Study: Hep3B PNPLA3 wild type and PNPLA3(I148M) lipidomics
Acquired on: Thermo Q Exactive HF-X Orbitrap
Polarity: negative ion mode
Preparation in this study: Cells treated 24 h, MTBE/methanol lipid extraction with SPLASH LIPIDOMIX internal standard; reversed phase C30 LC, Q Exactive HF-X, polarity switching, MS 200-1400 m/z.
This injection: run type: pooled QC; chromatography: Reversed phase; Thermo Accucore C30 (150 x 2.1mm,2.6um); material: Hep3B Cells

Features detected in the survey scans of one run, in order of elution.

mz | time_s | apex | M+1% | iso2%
224.880 | 363 | 9.0e4 | - | -
221.878 | 363 | 9.0e4 | - | -
218.877 | 363 | 7.9e4 | - | -
204.940 | 363 | 4.0e4 | - | -
508.341 | 366 | 1.9e5 | 31 | -
597.397 | 367 | 4.8e4 | - | -
811.582 | 370 | 9.7e4 | 51 | -
743.595 | 371 | 6.0e4 | 53 | -
859.587 | 372 | 2.4e5 | 62 | 24
736.585 | 373 | 1.0e5 | - | -
760.585 | 373 | 4.6e4 | - | -
743.635 | 374 | 5.8e4 | - | -
446.376 | 375 | 8.5e4 | 30 | -
839.618 | 375 | 7.2e4 | 61 | 20
742.632 | 377 | 1.4e5 | - | -
715.613 | 377 | 6.5e4 | - | -
804.576 | 388 | 1.1e5 | 48 | -
830.593 | 388 | 7.8e4 | 43 | -
535.793 | 388 | 6.5e4 | - | -
539.787 | 388 | 5.0e4 | - | -
748.619 | 389 | 4.1e4 | - | -
744.598 | 390 | 4.3e4 | - | -
743.595 | 394 | 7.1e4 | - | -
300.096 | 399 | 1.8e5 | - | -
327.290 | 409 | 5.1e4 | - | -
494.362 | 413 | 7.8e4 | 30 | -
582.414 | 416 | 7.0e4 | - | -
839.487 | 420 | 1.9e5 | 63 | 20
409.311 | 422 | 8.0e4 | - | -
446.905 | 424 | 9.3e4 | - | -
715.613 | 425 | 9.3e4 | - | -
842.631 | 425 | 6.9e4 | - | -
758.587 | 425 | 5.9e4 | 45 | -
214.423 | 425 | 5.4e4 | - | -
1043.050 | 425 | 4.6e4 | - | -
815.487 | 426 | 1.4e5 | 52 | 21
736.585 | 426 | 1.2e5 | - | -
294.950 | 426 | 8.2e4 | - | -
588.898 | 426 | 4.3e4 | - | -
811.582 | 427 | 1.7e5 | 62 | -
264.934 | 427 | 7.7e4 | - | -
207.088 | 427 | 4.8e4 | - | -
821.659 | 427 | 3.9e4 | - | -
839.618 | 428 | 2.3e5 | 49 | -
742.631 | 428 | 1.8e5 | 48 | 13
309.280 | 428 | 1.7e5 | 20 | -
841.627 | 428 | 1.7e5 | - | -
283.264 | 428 | 1.5e5 | 26 | -
520.909 | 428 | 1.3e5 | - | -
316.947 | 428 | 1.3e5 | - | -
514.893 | 428 | 9.2e4 | - | -
452.922 | 428 | 8.9e4 | - | -
383.189 | 428 | 7.1e4 | - | -
773.641 | 428 | 6.3e4 | - | -
399.184 | 428 | 5.7e4 | - | -
481.332 | 428 | 5.7e4 | - | -
508.875 | 428 | 5.6e4 | - | -
300.975 | 428 | 5.6e4 | - | -
250.964 | 428 | 4.8e4 | - | -
857.571 | 428 | 4.4e4 | - | -
400.909 | 428 | 4.3e4 | - | -
829.592 | 428 | 4.2e4 | 74 | -
735.581 | 429 | 2.6e5 | - | -
310.931 | 429 | 1.0e5 | - | -
368.961 | 429 | 9.7e4 | - | -
737.580 | 429 | 9.7e4 | 46 | -
789.528 | 429 | 6.5e4 | 56 | -
473.282 | 429 | 6.3e4 | 33 | -
304.914 | 429 | 5.7e4 | - | -
582.880 | 429 | 5.3e4 | - | -
239.092 | 429 | 4.7e4 | - | -
716.616 | 429 | 4.7e4 | - | -
407.169 | 429 | 4.7e4 | - | -
576.863 | 429 | 4.0e4 | - | -
362.941 | 429 | 3.9e4 | - | -
1045.065 | 429 | 4.1e4 | - | -
789.471 | 435 | 5.0e4 | 43 | -
593.405 | 436 | 1.0e5 | 42 | -
661.439 | 440 | 7.3e4 | 36 | -
691.503 | 442 | 6.3e4 | 45 | -
765.471 | 443 | 2.1e5 | 49 | 13
803.197 | 445 | 5.9e4 | 62 | 62
871.184 | 446 | 6.0e4 | 81 | 67
760.585 | 448 | 7.0e4 | - | -
212.910 | 449 | 1.9e5 | - | -
1001.476 | 449 | 1.2e5 | 54 | 22
841.627 | 449 | 1.2e5 | 65 | 20
214.422 | 449 | 9.6e4 | - | -
995.458 | 449 | 6.3e4 | - | -
717.611 | 449 | 5.1e4 | - | -
1137.451 | 449 | 4.1e4 | - | -
933.490 | 450 | 2.9e5 | 51 | 16
232.986 | 450 | 1.9e5 | - | -
839.618 | 450 | 1.3e5 | 71 | -
812.585 | 450 | 9.5e4 | - | -
1069.465 | 450 | 8.5e4 | 64 | -
348.954 | 450 | 7.1e4 | - | -
1063.447 | 450 | 5.2e4 | - | -
691.455 | 450 | 4.8e4 | - | -
227.981 | 450 | 4.7e4 | - | -
773.641 | 450 | 4.3e4 | - | -
407.168 | 450 | 4.1e4 | - | -
430.069 | 451 | 4.6e4 | - | -
340.203 | 451 | 4.0e4 | - | -
650.440 | 454 | 1.2e5 | 45 | -
506.361 | 454 | 4.7e4 | - | -
562.387 | 455 | 3.2e5 | 28 | 6
717.519 | 456 | 1.9e5 | 47 | 15
229.905 | 457 | 3.9e4 | - | -
694.466 | 460 | 6.5e4 | 58 | -
536.372 | 464 | 3.3e5 | 30 | 8
624.424 | 464 | 4.8e4 | 42 | -
717.472 | 470 | 9.9e4 | 51 | -
843.518 | 476 | 1.9e5 | 50 | 20
705.519 | 489 | 1.4e5 | 38 | 11
901.546 | 490 | 4.8e4 | 46 | -
609.521 | 490 | 4.6e4 | - | -
767.487 | 492 | 7.2e4 | 51 | -
829.487 | 493 | 1.2e5 | 43 | -
866.554 | 493 | 5.2e4 | - | -
843.518 | 496 | 3.1e5 | 61 | 21
842.555 | 496 | 1.7e5 | 43 | -
766.525 | 496 | 4.0e4 | 45 | -
868.570 | 499 | 6.5e4 | 63 | -
735.530 | 499 | 4.2e4 | 68 | -
778.503 | 500 | 4.0e4 | - | -
896.544 | 501 | 5.1e4 | - | -
754.503 | 502 | 5.5e4 | 43 | -
690.450 | 503 | 8.7e4 | - | -
731.488 | 503 | 5.9e4 | - | -
855.503 | 503 | 3.0e5 | 52 | 15
691.455 | 503 | 7.5e4 | 37 | -
763.561 | 504 | 1.1e5 | 50 | -
820.571 | 504 | 6.6e4 | 49 | -
212.964 | 504 | 4.9e4 | - | -
721.486 | 504 | 4.1e4 | - | -
1082.647 | 504 | 4.0e4 | 60 | -
1269.731 | 506 | 1.0e5 | 59 | 33
708.482 | 507 | 4.1e4 | - | -
731.534 | 509 | 9.2e4 | 37 | -
780.518 | 509 | 7.1e4 | 58 | -
804.519 | 510 | 4.1e4 | - | -
520.377 | 511 | 2.1e5 | 26 | -
864.501 | 511 | 4.3e4 | - | -
920.596 | 512 | 8.9e4 | 62 | -
314.112 | 512 | 6.7e4 | - | -
1040.637 | 512 | 1.5e5 | 63 | 18
945.203 | 512 | 6.6e4 | 91 | 65
678.450 | 512 | 4.4e4 | 40 | -
355.322 | 513 | 5.3e4 | 30 | -
764.498 | 513 | 5.1e4 | 51 | -
798.520 | 514 | 1.5e5 | - | -
717.471 | 516 | 1.3e5 | 48 | -
761.545 | 517 | 2.4e5 | 53 | -
550.388 | 518 | 5.4e4 | - | -
805.487 | 519 | 9.4e4 | 66 | -
228.905 | 520 | 3.2e5 | - | -
1370.778 | 520 | 4.6e4 | - | -
869.533 | 521 | 3.0e5 | 47 | 21
522.393 | 521 | 6.0e4 | - | -
210.969 | 521 | 5.3e4 | - | -
804.576 | 521 | 4.0e4 | - | -
693.471 | 522 | 1.1e5 | 30 | -
901.544 | 522 | 7.6e4 | 50 | -
845.533 | 522 | 4.8e4 | - | -
329.032 | 523 | 1.8e5 | - | -
691.555 | 523 | 7.4e4 | - | -
594.435 | 523 | 6.4e4 | - | -
997.464 | 523 | 4.0e4 | - | -
666.451 | 524 | 1.4e5 | 43 | -
872.543 | 524 | 8.4e4 | 54 | -
719.576 | 524 | 7.4e4 | - | -
218.877 | 524 | 5.3e4 | - | -
203.060 | 524 | 4.6e4 | - | -
890.516 | 525 | 9.1e4 | - | -
216.879 | 525 | 7.8e4 | - | -
929.476 | 525 | 6.3e4 | - | -
610.445 | 526 | 1.5e5 | 36 | -
1167.700 | 526 | 1.4e5 | 82 | -
861.490 | 526 | 1.3e5 | 51 | -
430.069 | 526 | 6.1e4 | - | -
831.507 | 526 | 5.8e4 | - | -
1066.652 | 527 | 3.5e5 | 57 | 26
249.963 | 527 | 2.6e5 | - | -
549.416 | 527 | 2.2e5 | 34 | -
757.502 | 527 | 6.5e4 | - | -
221.878 | 527 | 5.2e4 | - | -
212.999 | 527 | 4.3e4 | - | -
802.464 | 528 | 1.1e5 | 42 | -
264.934 | 528 | 7.8e4 | - | -
825.538 | 528 | 6.8e4 | - | -
843.558 | 528 | 4.9e4 | - | -
294.950 | 529 | 8.4e4 | - | -
233.930 | 529 | 6.3e4 | - | -
215.128 | 529 | 5.0e4 | - | -
329.233 | 529 | 4.8e4 | - | -
595.324 | 529 | 4.4e4 | - | -
211.097 | 529 | 4.2e4 | - | -
718.574 | 530 | 2.1e5 | - | -
815.561 | 530 | 1.6e5 | 49 | -
222.878 | 530 | 1.4e5 | - | -
387.103 | 530 | 4.7e4 | - | -
481.462 | 530 | 4.4e4 | - | -
750.606 | 531 | 1.9e5 | - | -
407.168 | 531 | 1.5e5 | - | -
692.558 | 531 | 4.6e4 | - | -
530.309 | 531 | 4.1e4 | - | -
866.555 | 531 | 7.5e4 | - | -
236.930 | 531 | 6.9e4 | - | -
227.981 | 531 | 5.1e4 | - | -
829.592 | 533 | 1.2e5 | - | -
898.560 | 533 | 7.8e4 | - | -
756.518 | 533 | 5.3e4 | - | -
297.243 | 533 | 4.6e4 | - | -
1001.484 | 533 | 4.6e4 | - | -
249.032 | 533 | 3.9e4 | - | -
766.524 | 533 | 7.2e4 | - | -
749.602 | 534 | 2.8e5 | - | -
214.418 | 534 | 1.6e5 | - | -
1023.480 | 534 | 1.5e5 | 57 | -
881.471 | 534 | 6.2e4 | - | -
842.631 | 534 | 6.0e4 | - | -
383.353 | 534 | 5.4e4 | - | -
271.016 | 535 | 3.0e5 | - | -
743.486 | 535 | 2.3e5 | 46 | -
904.601 | 535 | 1.9e5 | 74 | -
949.475 | 535 | 1.9e5 | 50 | -
1640.042 | 535 | 1.3e5 | 121 | 71
743.595 | 535 | 1.1e5 | 74 | -
794.554 | 535 | 9.9e4 | - | -
1091.468 | 535 | 8.9e4 | - | -
221.154 | 535 | 8.2e4 | - | -
868.570 | 535 | 7.8e4 | - | -
1153.436 | 535 | 7.4e4 | - | -
204.885 | 535 | 7.1e4 | - | -
743.635 | 535 | 6.7e4 | - | -
204.940 | 535 | 6.7e4 | - | -
204.879 | 535 | 6.6e4 | - | -
904.492 | 535 | 5.8e4 | - | -
764.606 | 535 | 5.8e4 | - | -
297.162 | 535 | 5.0e4 | - | -
871.532 | 535 | 4.5e4 | - | -
311.223 | 535 | 4.2e4 | - | -
293.176 | 536 | 3.2e5 | - | -
811.582 | 536 | 3.0e5 | 46 | -
473.282 | 536 | 2.5e5 | 22 | -
681.614 | 536 | 2.0e5 | 53 | -
552.463 | 536 | 1.8e5 | 30 | -
839.618 | 536 | 1.6e5 | 57 | 80
481.332 | 536 | 1.4e5 | - | -
1017.462 | 536 | 1.4e5 | 60 | -
895.549 | 536 | 1.2e5 | 80 | -
830.594 | 536 | 9.8e4 | - | -
1257.731 | 536 | 8.5e4 | - | -
812.724 | 536 | 8.3e4 | - | -
250.964 | 536 | 7.6e4 | - | -
826.399 | 536 | 7.1e4 | - | -
821.571 | 536 | 6.4e4 | - | -
356.144 | 536 | 5.4e4 | - | -
269.212 | 536 | 5.1e4 | - | -
243.160 | 536 | 4.8e4 | - | -
212.881 | 536 | 4.6e4 | - | -
205.130 | 536 | 4.3e4 | - | -
620.451 | 537 | 3.0e5 | 50 | -
787.522 | 537 | 2.3e5 | 50 | 23
796.590 | 537 | 1.5e5 | 58 | -
1085.450 | 537 | 7.6e4 | 67 | -
302.828 | 537 | 6.4e4 | - | -
791.613 | 537 | 5.9e4 | - | -
796.634 | 537 | 4.6e4 | - | -
219.878 | 538 | 8.6e4 | - | -
710.477 | 538 | 6.9e4 | - | -
922.560 | 538 | 6.4e4 | - | -
831.505 | 538 | 5.7e4 | - | -
227.092 | 538 | 5.3e4 | - | -
843.505 | 539 | 7.2e4 | - | -
849.494 | 539 | 5.5e4 | - | -
956.560 | 540 | 7.1e4 | - | -
660.516 | 541 | 1.8e5 | - | -
1066.653 | 541 | 7.6e4 | - | -
923.497 | 541 | 6.2e4 | - | -
1354.785 | 542 | 9.5e4 | 78 | 46
758.541 | 542 | 6.0e4 | 43 | -
314.112 | 542 | 5.5e4 | - | -
452.923 | 542 | 4.4e4 | - | -
271.228 | 542 | 4.1e4 | - | -
858.531 | 543 | 4.6e4 | - | -
446.905 | 543 | 4.2e4 | - | -
718.574 | 543 | 9.8e4 | - | -
378.918 | 543 | 7.5e4 | - | -
815.562 | 543 | 5.1e4 | - | -
691.555 | 543 | 4.5e4 | - | -
834.509 | 544 | 5.8e4 | - | -
210.969 | 544 | 4.8e4 | - | -
813.492 | 545 | 1.2e5 | 49 | -
771.578 | 545 | 1.0e5 | - | -
720.491 | 545 | 5.3e4 | - | -
806.497 | 546 | 2.8e5 | 55 | 16
843.558 | 546 | 4.4e4 | - | -
730.466 | 546 | 4.4e4 | - | -
348.954 | 547 | 4.9e4 | - | -
704.466 | 549 | 2.2e5 | 58 | -
820.568 | 549 | 5.7e4 | - | -
749.597 | 550 | 1.8e5 | - | -
767.487 | 550 | 1.0e5 | 76 | -
858.473 | 550 | 9.0e4 | 52 | -
783.519 | 550 | 5.1e4 | - | -
702.587 | 551 | 1.5e5 | - | -
1011.482 | 551 | 4.9e4 | - | -
203.060 | 552 | 5.0e4 | - | -
285.207 | 552 | 4.4e4 | - | -
891.521 | 552 | 4.1e4 | - | -
662.476 | 553 | 2.7e5 | 48 | -
750.605 | 553 | 8.9e4 | - | -
875.508 | 553 | 8.7e4 | 58 | -
863.504 | 553 | 5.8e4 | - | -
256.955 | 553 | 4.5e4 | - | -
790.485 | 554 | 2.8e5 | 45 | 12
943.496 | 554 | 7.6e4 | 41 | -
681.615 | 554 | 7.4e4 | 61 | -
1423.046 | 554 | 6.2e4 | 78 | -
224.880 | 554 | 5.2e4 | - | -
297.162 | 554 | 4.5e4 | - | -
852.456 | 554 | 4.3e4 | - | -
870.452 | 554 | 4.0e4 | - | -
798.603 | 554 | 4.0e4 | - | -
859.530 | 554 | 4.0e4 | - | -
802.464 | 554 | 8.2e4 | 54 | -
784.519 | 554 | 7.0e4 | - | -
703.590 | 554 | 4.6e4 | - | -
359.071 | 554 | 4.5e4 | - | -
701.584 | 555 | 3.1e5 | - | -
795.587 | 555 | 2.7e5 | - | -
716.532 | 555 | 1.1e5 | 47 | -
770.506 | 555 | 8.6e4 | - | -
792.539 | 555 | 7.8e4 | 61 | -
775.617 | 555 | 7.0e4 | - | -
926.461 | 555 | 4.5e4 | - | -
842.555 | 556 | 6.6e4 | - | -
844.570 | 556 | 3.9e4 | - | -
657.498 | 557 | 1.3e5 | 45 | -
634.445 | 557 | 1.2e5 | - | -
244.985 | 558 | 1.2e5 | - | -
559.400 | 558 | 6.2e4 | - | -
212.964 | 558 | 4.4e4 | - | -
898.560 | 559 | 3.1e5 | 55 | -
869.573 | 559 | 4.7e4 | - | -
744.486 | 559 | 4.0e4 | - | -
916.532 | 560 | 7.3e4 | - | -
889.521 | 560 | 4.8e4 | - | -
679.473 | 560 | 4.4e4 | - | -
1054.652 | 561 | 2.4e5 | 53 | 28
678.471 | 561 | 5.6e4 | - | -
629.442 | 561 | 4.5e4 | - | -
635.449 | 561 | 4.4e4 | - | -
446.906 | 561 | 3.9e4 | - | -
756.482 | 562 | 6.2e4 | - | -
590.419 | 562 | 4.4e4 | - | -
831.503 | 563 | 6.6e4 | 64 | -
1287.740 | 563 | 8.7e4 | 62 | -
953.480 | 563 | 5.5e4 | - | -
730.466 | 563 | 4.3e4 | - | -
940.567 | 564 | 2.6e5 | 63 | 20
804.521 | 564 | 2.2e5 | 61 | -
949.507 | 564 | 1.9e5 | 56 | -
839.505 | 564 | 1.3e5 | 40 | -
1017.493 | 564 | 9.3e4 | - | -
748.434 | 564 | 8.3e4 | - | -
1086.679 | 564 | 5.5e4 | - | -
788.525 | 564 | 5.4e4 | - | -
839.619 | 564 | 4.9e4 | - | -
483.442 | 564 | 4.6e4 | - | -
829.482 | 565 | 1.1e5 | - | -
917.536 | 565 | 4.8e4 | - | -
813.541 | 566 | 8.5e4 | - | -
242.994 | 566 | 5.0e4 | - | -
836.545 | 567 | 3.2e5 | 55 | 19
742.549 | 567 | 2.3e5 | 42 | -
787.531 | 567 | 4.5e4 | - | -
688.490 | 568 | 3.5e5 | 42 | 13
817.504 | 568 | 1.8e5 | 29 | -
754.504 | 568 | 1.4e5 | 47 | -
771.566 | 568 | 9.3e4 | 39 | -
918.547 | 568 | 7.4e4 | - | -
871.549 | 568 | 5.1e4 | - | -
297.162 | 569 | 4.3e4 | - | -
975.522 | 570 | 8.1e4 | 85 | -
924.577 | 570 | 6.6e4 | 63 | -
369.337 | 570 | 4.8e4 | - | -
907.492 | 570 | 4.7e4 | - | -
884.488 | 571 | 1.4e5 | 44 | -
866.517 | 571 | 1.1e5 | 57 | -
952.476 | 571 | 7.0e4 | - | -
680.466 | 571 | 1.3e5 | 38 | -
1020.463 | 571 | 5.4e4 | - | -
946.459 | 571 | 4.9e4 | - | -
540.463 | 571 | 4.7e4 | - | -
878.471 | 572 | 7.6e4 | - | -
786.531 | 572 | 6.5e4 | - | -
828.479 | 573 | 2.3e5 | - | -
